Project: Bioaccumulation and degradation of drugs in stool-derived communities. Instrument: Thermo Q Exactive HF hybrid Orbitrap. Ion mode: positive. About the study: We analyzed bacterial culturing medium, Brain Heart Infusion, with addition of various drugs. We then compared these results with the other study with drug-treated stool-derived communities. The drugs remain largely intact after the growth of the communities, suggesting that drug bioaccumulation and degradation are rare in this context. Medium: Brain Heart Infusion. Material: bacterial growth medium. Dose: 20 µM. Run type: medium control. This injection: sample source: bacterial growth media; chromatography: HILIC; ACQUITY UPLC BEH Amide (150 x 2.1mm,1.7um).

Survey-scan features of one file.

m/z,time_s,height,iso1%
279.0979,135,1.2e6,-
490.2764,135,1.0e6,-
229.0833,135,8.2e5,-
174.0762,135,4.1e5,-
119.0898,135,4.0e5,-
202.0824,135,2.4e6,-
247.1080,135,2.0e6,-
195.1056,135,1.1e6,-
185.0557,135,8.9e5,-
394.2264,135,1.4e6,-
375.1914,135,1.3e6,-
63.7904,135,1.3e6,-
253.0301,135,1.2e6,-
336.1920,135,1.0e6,-
157.1085,135,9.9e5,-
159.1242,135,8.4e5,-
63.7915,135,8.1e5,-
332.1277,135,7.1e5,-
237.1346,135,5.6e5,-
167.1180,135,4.0e5,-
279.1374,136,4.4e6,-
216.0979,136,3.1e6,-
273.1918,136,1.9e6,-
210.1006,136,1.5e6,-
199.0716,136,1.2e6,-
84.9117,136,1.2e6,-
206.0168,136,1.0e6,-
204.3704,136,1.0e6,-
371.1928,136,7.7e5,-
130.0500,136,6.8e5,-
229.0641,136,4.5e6,-
141.1023,136,4.0e6,-
260.1429,136,3.7e6,-
227.1392,136,3.6e6,-
287.1716,136,1.7e6,-
102.0923,136,1.7e6,-
288.1557,136,7.6e5,-
189.1133,136,7.3e5,-
321.1559,136,6.6e5,-
359.2290,136,5.5e5,-
201.1236,136,5.4e5,-
84.0812,137,3.2e6,-
477.2379,137,2.2e6,-
269.1261,137,1.5e6,-
96.3117,137,9.2e5,-
370.1740,137,8.9e5,-
417.2164,137,8.7e5,-
601.3345,137,7.6e5,-
146.0601,137,3.7e6,-
144.0809,137,3.5e6,-
247.0594,137,3.5e6,-
499.1988,137,3.4e6,-
145.1084,137,2.1e6,-
132.0809,137,2.0e6,-
206.0946,137,1.9e6,-
409.1872,137,1.8e6,-
591.2903,137,1.5e6,-
215.1391,137,1.4e6,-
96.3098,137,1.2e6,-
114.8930,137,1.1e6,-
213.1597,137,6.0e5,-
712.4144,137,6.0e5,-
210.1285,137,4.5e6,-
91.0546,137,3.3e6,-
664.1917,137,2.5e6,-
159.0918,137,2.3e6,-
553.3345,137,2.2e6,31
283.0071,137,1.7e6,-
190.0862,137,1.6e6,-
166.6873,137,1.6e6,-
165.4884,137,1.5e6,-
207.1128,137,1.5e6,-
77.0395,137,1.2e6,-
93.0703,137,1.2e6,-
119.0731,137,1.1e6,-
240.1454,137,7.5e5,-
282.0486,138,3.9e6,-
457.1961,138,3.2e6,-
484.0442,138,2.4e6,-
315.9306,138,1.6e6,-
648.0673,138,1.5e6,-
244.0930,138,1.4e6,-
315.1816,138,1.4e6,-
545.1175,138,1.1e6,-
602.3661,138,9.6e5,-
537.1544,138,7.7e5,-
378.1190,138,5.3e5,-
325.9594,138,4.7e6,-
112.8959,138,4.0e6,-
130.0652,138,2.7e6,-
528.9944,138,2.3e6,-
252.0456,138,1.9e6,-
404.1347,138,1.8e6,-
437.2162,138,1.5e6,-
146.1652,138,1.3e6,-
112.0508,138,1.3e6,-
394.2088,138,7.3e5,-
131.1180,138,4.4e6,-
409.9207,138,3.9e6,-
206.8860,138,2.8e6,-
124.9228,138,2.3e6,-
433.2449,138,2.3e6,-
399.2603,138,1.7e6,-
114.0915,138,1.5e6,-
471.2009,138,1.4e6,-
117.1024,138,1.2e6,-
331.1168,138,1.1e6,-
79.9902,138,8.9e5,-
314.2072,138,5.4e5,-
290.8473,139,4.4e6,-
293.9731,139,1.9e6,-
459.8982,139,1.8e6,-
292.8454,139,1.6e6,-
465.1746,139,1.5e6,-
301.0952,139,1.4e6,-
302.1498,139,1.2e6,-
544.9868,139,1.1e6,-
379.0624,139,1.0e6,-
201.0888,139,9.8e5,-
365.1936,139,7.4e5,-
375.9367,139,4.4e6,-
377.0642,139,4.4e6,-
132.5281,139,2.7e6,-
131.6779,139,2.2e6,-
427.2188,139,1.8e6,-
461.0257,139,1.5e6,-
345.1844,139,1.0e6,-
377.9347,139,9.9e5,-
403.1494,139,8.4e5,-
543.8593,139,8.2e5,-
281.9460,139,7.1e5,-
280.8188,139,5.5e5,-
173.1286,140,3.4e6,-
195.1606,140,1.6e6,-
87.0939,140,1.5e6,-
75.0323,140,1.0e6,-
441.2346,140,8.5e5,-
488.0970,140,7.8e5,-
265.1119,140,4.0e6,12
524.3081,140,1.8e6,33
431.2324,140,1.4e6,-
334.1790,140,8.5e5,-
294.2279,140,6.6e5,-
442.2662,140,5.8e5,-
209.1285,140,2.6e6,-
305.0667,140,1.8e6,-
242.1612,140,1.7e6,-
469.1883,140,8.7e5,-
81.0174,140,4.5e5,-
295.1654,141,3.2e6,-
332.2180,141,1.8e6,-
359.2290,141,1.1e6,-
656.2151,141,7.6e5,-
607.3816,141,6.6e5,-
330.1661,141,4.5e6,17
203.2232,141,4.2e6,-
550.7926,141,2.1e6,-
196.0970,141,1.9e6,-
300.0417,141,1.8e6,-
360.1920,141,1.7e6,-
368.1220,141,1.6e6,-
618.2591,141,1.5e6,-
569.7703,141,1.3e6,-
230.1520,141,1.2e6,-
227.1392,141,1.2e6,-
292.1657,141,9.7e5,-
286.1399,141,9.3e5,-
370.1738,141,8.7e5,-
171.1130,141,7.7e5,-
548.3070,141,7.7e5,-
327.1426,141,7.4e5,-
669.3940,141,6.2e5,-
235.1191,141,5.3e5,-
570.2719,141,4.3e5,-
233.0436,142,2.2e6,-
588.3504,142,1.7e6,37
631.3454,142,1.5e6,-
711.3607,142,1.5e6,-
270.1563,142,1.2e6,-
397.1849,142,1.0e6,-
384.1897,142,9.8e5,-
366.2025,142,8.1e5,-
600.2464,142,7.6e5,-
626.3071,142,7.0e5,-
333.1212,142,5.3e5,-
144.1019,142,3.6e6,-
360.1321,142,3.5e6,-
182.0813,142,2.9e6,-
461.2607,142,2.5e6,-
212.1395,142,2.1e6,-
160.0970,142,1.7e6,-
356.1585,142,1.6e6,-
479.2976,142,1.3e6,-
131.6778,142,1.3e6,-
239.1139,142,1.0e6,-
751.3655,142,9.2e5,-
204.1233,142,8.8e5,-
80.0499,142,8.6e5,-
260.0533,142,6.7e5,-
445.2114,142,5.8e5,-
